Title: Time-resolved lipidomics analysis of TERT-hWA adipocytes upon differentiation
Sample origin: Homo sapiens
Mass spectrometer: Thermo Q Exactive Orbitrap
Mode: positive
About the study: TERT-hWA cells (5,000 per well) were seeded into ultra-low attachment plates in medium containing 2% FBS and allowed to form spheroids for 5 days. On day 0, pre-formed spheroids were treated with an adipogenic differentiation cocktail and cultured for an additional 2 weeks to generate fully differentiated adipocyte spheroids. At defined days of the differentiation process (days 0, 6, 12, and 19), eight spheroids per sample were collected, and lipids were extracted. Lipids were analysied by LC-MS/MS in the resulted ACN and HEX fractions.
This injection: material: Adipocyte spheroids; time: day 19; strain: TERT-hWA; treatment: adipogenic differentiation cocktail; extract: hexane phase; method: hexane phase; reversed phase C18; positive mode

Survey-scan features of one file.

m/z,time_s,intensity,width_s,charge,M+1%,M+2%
441.7883,994,7.5e4,376,-,-,-
776.6773,994,6.6e4,21,-,-,-
442.3032,994,5.0e4,35,-,-,-
383.3313,994,5.0e4,13,-,-,-
541.4510,994,4.1e4,16,-,-,-
439.8723,994,3.9e4,21,-,-,-
251.1636,997,5.0e4,91,-,-,-
269.0746,997,4.2e4,21,-,-,-
311.1470,999,4.7e4,21,-,-,-
274.2016,999,4.6e4,27,-,-,-
745.5755,1002,2.5e5,16,1,44,-
752.6777,1002,1.7e5,16,1,54,-
271.0331,1002,5.3e4,27,-,-,-
920.3129,1005,2.3e5,13,-,-,-
921.3139,1005,2.2e5,11,1,80,47
384.2079,1005,6.8e4,433,-,-,-
267.1207,1005,4.6e4,27,-,-,-
737.5743,1007,2.4e5,13,1,48,-
732.6176,1007,1.7e5,13,-,-,-
698.6304,1007,1.6e5,24,1,40,-
913.7266,1007,1.3e5,29,1,53,-
886.6972,1007,9.8e4,37,-,-,-
703.5852,1007,9.6e4,21,1,52,-
393.2985,1010,2.2e5,180,1,25,-
554.4631,1010,8.2e4,99,-,-,-
286.9074,1010,7.7e4,516,-,-,-
921.8301,1010,5.0e4,40,-,-,-
429.2616,1010,4.8e4,27,-,-,-
514.8762,1010,4.8e4,72,-,-,-
614.8193,1013,1.3e5,769,-,-,-
348.9904,1013,8.2e4,161,-,-,-
253.2163,1013,6.4e4,150,-,-,-
391.1076,1013,5.1e4,96,-,-,-
359.2406,1015,1.8e5,325,-,-,-
755.6169,1015,1.0e5,37,-,-,-
481.2849,1015,1.0e5,239,-,-,-
315.1781,1015,8.7e4,425,-,-,-
819.6489,1015,8.5e4,43,-,-,-
684.8035,1015,7.4e4,446,-,-,-
549.4885,1015,6.9e4,21,-,-,-
